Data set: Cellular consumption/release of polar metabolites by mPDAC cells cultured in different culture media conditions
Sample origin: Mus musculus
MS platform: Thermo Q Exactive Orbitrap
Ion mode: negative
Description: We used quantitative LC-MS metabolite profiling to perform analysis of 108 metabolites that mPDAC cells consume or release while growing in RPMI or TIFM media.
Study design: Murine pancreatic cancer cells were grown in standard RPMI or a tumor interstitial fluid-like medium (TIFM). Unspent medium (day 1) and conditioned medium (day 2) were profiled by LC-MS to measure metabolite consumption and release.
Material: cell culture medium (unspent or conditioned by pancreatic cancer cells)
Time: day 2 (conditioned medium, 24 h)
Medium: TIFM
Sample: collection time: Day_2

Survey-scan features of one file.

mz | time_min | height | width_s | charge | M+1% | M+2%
117.016 | 10.91 | 9.8e4 | 8 | - | - | -
154.063 | 10.91 | 9.7e4 | 19 | - | - | -
325.031 | 10.91 | 8.7e4 | 21 | - | - | -
281.013 | 10.91 | 8.5e4 | 11 | - | - | -
398.976 | 10.91 | 3.4e4 | 12 | - | - | -
123.990 | 10.91 | 3.0e4 | 36 | - | - | -
156.945 | 10.91 | 3.0e4 | 11 | - | - | -
113.050 | 10.91 | 2.7e4 | 27 | - | - | -
199.956 | 10.91 | 2.6e4 | 40 | - | - | -
290.987 | 10.93 | 5.6e4 | 12 | - | - | -
278.003 | 10.93 | 4.6e4 | 11 | - | - | -
300.979 | 10.93 | 2.0e4 | 10 | - | - | -
397.991 | 10.93 | 2.0e4 | 11 | - | - | -
115.005 | 10.95 | 6.8e4 | 6 | - | - | -
188.941 | 10.95 | 5.1e4 | 14 | - | - | -
184.969 | 10.95 | 3.8e4 | 26 | - | - | -
94.973 | 10.95 | 3.5e4 | 20 | - | - | -
162.962 | 10.95 | 2.6e4 | 14 | - | - | -
188.094 | 10.95 | 2.3e4 | 23 | - | - | -
166.027 | 10.95 | 2.1e4 | 13 | - | - | -
210.933 | 10.97 | 1.4e5 | 12 | - | - | -
310.905 | 10.97 | 1.3e5 | 8 | - | - | -
94.978 | 10.97 | 1.2e5 | 7 | - | - | -
281.110 | 10.97 | 1.1e5 | 12 | - | - | -
233.926 | 10.97 | 9.1e4 | 11 | - | - | -
297.975 | 10.97 | 6.8e4 | 12 | - | - | -
286.914 | 10.97 | 6.2e4 | 12 | - | - | -
132.924 | 10.97 | 5.9e4 | 29 | - | - | -
336.901 | 10.97 | 5.5e4 | 13 | - | - | -
122.969 | 10.97 | 4.9e4 | 18 | - | - | -
263.099 | 10.97 | 4.8e4 | 12 | - | - | -
236.955 | 10.97 | 4.8e4 | 20 | - | - | -
94.993 | 10.97 | 4.0e4 | 6 | - | - | -
237.952 | 10.97 | 3.7e4 | 21 | - | - | -
160.084 | 10.97 | 3.2e4 | 20 | - | - | -
228.934 | 10.97 | 2.1e4 | 13 | - | - | -
124.041 | 10.97 | 2.0e4 | 17 | - | - | -
313.933 | 10.99 | 9.5e4 | 10 | - | - | -
276.934 | 10.99 | 8.0e4 | 19 | - | - | -
234.923 | 10.99 | 7.1e4 | 11 | - | - | -
166.959 | 10.99 | 5.8e4 | 15 | - | - | -
155.948 | 10.99 | 4.9e4 | 11 | - | - | -
209.936 | 10.99 | 4.4e4 | 10 | - | - | -
288.911 | 10.99 | 3.0e4 | 7 | - | - | -
321.013 | 10.99 | 2.2e4 | 13 | - | - | -
134.974 | 10.99 | 2.0e4 | 15 | - | - | -
263.146 | 11.01 | 4.4e4 | 10 | - | - | -
159.467 | 11.01 | 3.9e4 | 10 | - | - | -
142.918 | 11.01 | 3.8e4 | 17 | - | - | -
292.894 | 11.01 | 3.6e4 | 8 | - | - | -
97.974 | 11.01 | 2.9e4 | 11 | - | - | -
311.904 | 11.01 | 2.8e4 | 8 | - | - | -
136.938 | 11.01 | 2.4e4 | 11 | - | - | -
411.093 | 11.01 | 2.2e4 | 14 | - | - | -
140.967 | 11.01 | 2.2e4 | 11 | - | - | -
116.929 | 11.03 | 8.2e4 | 23 | - | - | -
252.886 | 11.03 | 7.4e4 | 13 | - | - | -
172.027 | 11.03 | 5.7e4 | 17 | - | - | -
140.920 | 11.03 | 3.9e4 | 19 | - | - | -
90.972 | 11.03 | 3.3e4 | 46 | - | - | -
261.001 | 11.03 | 3.1e4 | 11 | - | - | -
298.916 | 11.03 | 3.0e4 | 18 | - | - | -
80.917 | 11.03 | 2.9e4 | 34 | - | - | -
145.052 | 11.03 | 2.8e4 | 31 | - | - | -
269.015 | 11.03 | 2.6e4 | 8 | - | - | -
662.391 | 11.03 | 2.0e4 | 8 | - | - | -
94.985 | 11.05 | 9.4e4 | 11 | - | - | -
94.978 | 11.05 | 8.7e4 | 13 | - | - | -
272.885 | 11.05 | 4.7e4 | 14 | - | - | -
173.011 | 11.05 | 3.3e4 | 12 | - | - | -
246.029 | 11.05 | 3.1e4 | 8 | - | - | -
75.009 | 11.05 | 2.5e4 | 38 | - | - | -
194.907 | 11.07 | 2.4e5 | 17 | - | - | -
286.164 | 11.07 | 7.2e4 | 11 | - | - | -
277.966 | 11.07 | 5.6e4 | 12 | - | - | -
258.923 | 11.07 | 5.5e4 | 27 | - | - | -
94.985 | 11.07 | 4.3e4 | 17 | - | - | -
223.996 | 11.07 | 4.2e4 | 12 | - | - | -
120.013 | 11.07 | 3.6e4 | 13 | - | - | -
340.999 | 11.07 | 3.2e4 | 14 | - | - | -
267.960 | 11.07 | 3.0e4 | 7 | - | - | -
94.993 | 11.07 | 2.6e4 | 15 | - | - | -
94.972 | 11.07 | 2.4e4 | 12 | - | - | -
116.036 | 11.07 | 2.3e4 | 29 | - | - | -
248.204 | 11.07 | 2.3e4 | 8 | - | - | -
159.409 | 11.07 | 2.1e4 | 11 | - | - | -
105.039 | 11.09 | 2.4e5 | 8 | - | - | -
160.026 | 11.09 | 2.1e5 | 8 | - | - | -
149.029 | 11.09 | 1.5e5 | 8 | - | - | -
396.960 | 11.09 | 1.5e5 | 8 | 1 | 20 | -
323.999 | 11.09 | 1.3e5 | 8 | - | - | -
254.884 | 11.09 | 7.1e4 | 14 | - | - | -
303.015 | 11.09 | 5.8e4 | 7 | - | - | -
152.036 | 11.09 | 5.2e4 | 7 | - | - | -
249.028 | 11.09 | 4.7e4 | 10 | - | - | -
144.031 | 11.09 | 4.4e4 | 10 | - | - | -
201.988 | 11.09 | 4.2e4 | 8 | - | - | -
523.381 | 11.09 | 2.4e4 | 16 | - | - | -
269.121 | 11.09 | 2.3e4 | 10 | - | - | -
94.994 | 11.09 | 2.3e4 | 14 | - | - | -
